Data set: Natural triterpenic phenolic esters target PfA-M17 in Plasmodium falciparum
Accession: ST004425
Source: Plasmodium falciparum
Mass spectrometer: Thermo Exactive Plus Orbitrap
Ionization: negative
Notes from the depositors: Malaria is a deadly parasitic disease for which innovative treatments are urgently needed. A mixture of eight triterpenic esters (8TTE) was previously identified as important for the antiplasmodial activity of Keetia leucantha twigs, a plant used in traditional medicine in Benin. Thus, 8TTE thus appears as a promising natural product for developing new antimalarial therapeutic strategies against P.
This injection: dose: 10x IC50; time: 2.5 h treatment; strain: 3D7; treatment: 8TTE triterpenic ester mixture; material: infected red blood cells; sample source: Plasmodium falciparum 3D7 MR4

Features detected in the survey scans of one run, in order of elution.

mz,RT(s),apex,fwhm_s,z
534.868,823,7.2e5,9,-
308.977,823,6.6e5,6,-
184.989,823,5.4e5,5,-
184.981,823,5.1e5,5,-
484.940,823,4.7e5,6,-
274.980,824,4.1e6,5,1
536.911,824,3.7e6,5,1
193.023,824,2.4e6,12,-
200.952,824,1.5e6,18,-
739.390,824,1.0e6,7,-
795.841,824,5.3e5,5,-
872.843,824,4.3e5,5,-
614.864,824,3.8e6,6,1
173.009,824,3.2e6,4,-
127.585,824,2.0e6,10,-
358.905,824,1.4e6,10,-
966.789,824,1.1e6,6,1
943.384,824,8.7e5,5,-
791.329,824,8.0e5,6,2
377.011,824,7.2e5,5,-
915.353,825,9.6e5,7,1
264.951,825,6.5e5,6,-
201.411,825,6.3e5,13,-
651.409,825,6.3e5,7,-
827.372,826,1.2e6,7,-
366.982,826,9.9e5,7,-
855.402,826,7.9e5,6,-
714.825,826,5.6e5,6,1
174.892,826,1.4e6,3,-
626.843,826,7.9e5,5,-
726.804,826,7.7e5,6,-
189.076,826,6.2e5,7,-
553.338,826,4.7e5,9,-
174.959,827,3.4e6,9,-
111.008,827,1.4e6,10,-
350.928,827,1.3e6,9,-
174.938,827,1.1e6,5,-
703.347,827,1.0e6,5,1
174.931,827,7.9e5,10,-
350.904,827,6.7e5,8,-
174.627,827,6.6e5,8,-
550.840,827,1.2e6,6,-
202.035,828,4.0e6,6,1
374.877,828,2.7e6,7,-
186.935,828,1.3e6,7,-
538.861,828,1.2e6,5,-
174.940,828,9.7e5,6,-
450.880,828,5.9e5,6,-
133.014,828,5.2e5,15,-
713.836,828,4.3e5,11,-
174.953,828,3.8e6,6,-
175.020,828,1.3e6,5,-
174.970,828,5.2e5,3,-
579.793,828,4.2e5,17,-
131.071,829,1.8e6,7,1
898.418,829,8.4e5,5,-
174.893,829,8.2e5,7,-
986.399,829,7.1e5,5,1
182.996,829,4.7e5,6,-
742.065,830,4.5e6,6,1
918.028,830,2.6e6,5,1
205.034,830,1.6e6,6,1
302.044,830,1.1e6,5,1
810.437,830,1.1e6,5,1
174.980,830,6.4e5,9,-
129.055,830,5.1e5,7,-
139.039,830,4.9e5,6,-
403.830,830,1.2e6,30,-
159.065,830,1.1e6,4,-
191.015,830,7.6e5,6,-
158.118,830,6.3e5,5,-
663.083,830,5.4e5,6,1
478.007,830,4.4e5,5,-
232.045,831,2.6e6,2,-
174.939,831,8.8e5,2,-
136.076,831,7.9e5,6,-
588.072,831,4.4e5,5,-
259.056,831,5.4e5,5,1
275.016,832,3.8e6,5,1
450.979,832,8.2e5,5,1
248.022,832,1.3e6,5,1
166.974,832,1.2e6,5,-
320.977,833,1.6e6,6,1
496.940,833,8.2e5,6,-
218.139,834,3.1e6,4,-
196.937,834,9.5e5,16,-
159.065,834,1.7e6,9,1
289.066,834,1.3e6,6,1
136.076,834,1.2e6,5,1
442.015,835,3.4e6,5,1
578.956,835,2.1e6,5,1
172.098,835,7.1e5,11,-
174.939,835,6.8e5,7,-
754.919,835,4.9e5,5,-
168.990,835,1.7e6,4,1
617.978,835,1.0e6,5,1
299.233,835,6.6e5,11,-
111.008,836,2.4e6,5,1
154.998,836,1.6e6,5,-
194.926,836,1.5e6,3,-
348.972,836,8.2e5,5,-
343.006,836,7.9e5,3,-
174.952,837,2.1e6,10,-
215.183,837,1.5e6,12,-
266.957,837,1.1e6,5,-
270.975,838,2.4e6,5,1
140.966,838,1.1e6,2,-
115.040,838,5.8e5,9,-
302.044,838,5.6e5,6,-
196.922,839,1.8e6,5,-
624.849,839,1.2e6,6,-
370.890,839,6.7e5,4,-
344.028,840,3.0e6,5,1
174.972,840,5.9e5,4,-
174.942,840,4.6e5,2,-
176.935,840,1.6e6,2,-
228.050,840,9.0e5,5,1
396.035,841,1.5e6,5,1
514.950,842,1.3e6,6,1
203.055,842,6.7e5,8,1
218.139,842,3.5e6,9,-
338.987,842,3.5e6,6,1
474.032,842,2.4e6,6,1
352.898,842,1.1e6,6,-
202.107,842,5.6e5,14,1
649.995,842,4.7e5,5,-
174.085,843,4.3e6,7,1
302.232,843,3.5e6,11,1
347.170,843,1.5e6,6,1
141.055,843,1.5e6,7,1
414.043,843,1.2e6,3,1
176.925,843,4.9e5,4,-
528.862,843,4.6e5,5,-
303.082,843,1.9e6,7,1
129.019,843,8.3e5,6,-
341.063,843,5.0e5,5,-
174.939,843,4.9e5,3,-
174.973,844,5.7e5,3,-
406.243,844,4.5e5,9,1
342.938,845,4.4e6,6,1
232.154,845,3.6e6,14,-
334.956,845,3.0e6,5,1
340.990,845,1.2e6,6,1
208.060,845,8.4e5,5,1
518.901,845,7.6e5,5,-
288.217,845,7.1e5,38,-
154.965,846,8.3e5,5,-
359.001,846,7.7e5,6,-
131.071,846,3.0e6,10,1
200.985,847,4.4e5,6,-
175.096,847,4.1e6,2,-
218.139,847,3.6e6,7,1
230.175,847,8.7e5,53,1
158.118,848,2.2e6,21,1
273.072,848,2.2e6,5,1
196.938,848,1.3e6,55,-
359.254,848,1.3e6,21,-
372.901,848,1.1e6,34,-
246.170,848,9.9e5,49,1
548.864,848,8.2e5,12,-
189.076,848,5.3e5,12,1
260.149,850,1.4e6,26,1
200.128,850,7.0e5,12,1
235.118,850,4.6e5,58,-
200.165,850,4.5e5,61,-
268.191,851,8.0e5,17,1
244.191,851,4.7e5,53,-
161.081,852,2.7e6,8,1
452.951,852,1.4e6,6,1
427.017,854,4.5e5,6,-
303.082,854,4.7e6,5,1
777.947,854,1.0e6,6,1
853.048,854,4.9e5,5,1
316.059,855,5.3e5,5,-
401.014,855,1.0e6,6,1
304.077,856,1.0e6,5,1
272.222,856,7.0e5,10,1
443.384,856,6.6e5,13,1
146.090,856,2.9e6,7,1
391.308,856,2.3e6,11,1
511.409,856,6.6e5,7,-
501.426,856,4.9e5,6,1
157.086,857,2.3e6,10,1
355.332,857,8.7e5,14,-
317.098,857,6.9e5,5,-
304.175,859,2.2e6,13,1
155.068,860,6.4e5,6,-
388.233,860,6.1e5,22,1
182.988,860,2.7e6,5,-
378.096,860,5.9e5,6,1
286.238,861,3.9e6,9,1
289.067,861,9.6e5,5,1
196.975,862,6.5e5,5,-
173.008,863,2.3e6,19,-
332.055,863,5.7e5,5,-
261.133,863,4.8e5,44,-
274.056,863,4.3e5,5,-
248.022,863,1.1e6,5,1
215.175,863,4.8e5,16,-
341.243,864,6.8e5,46,1
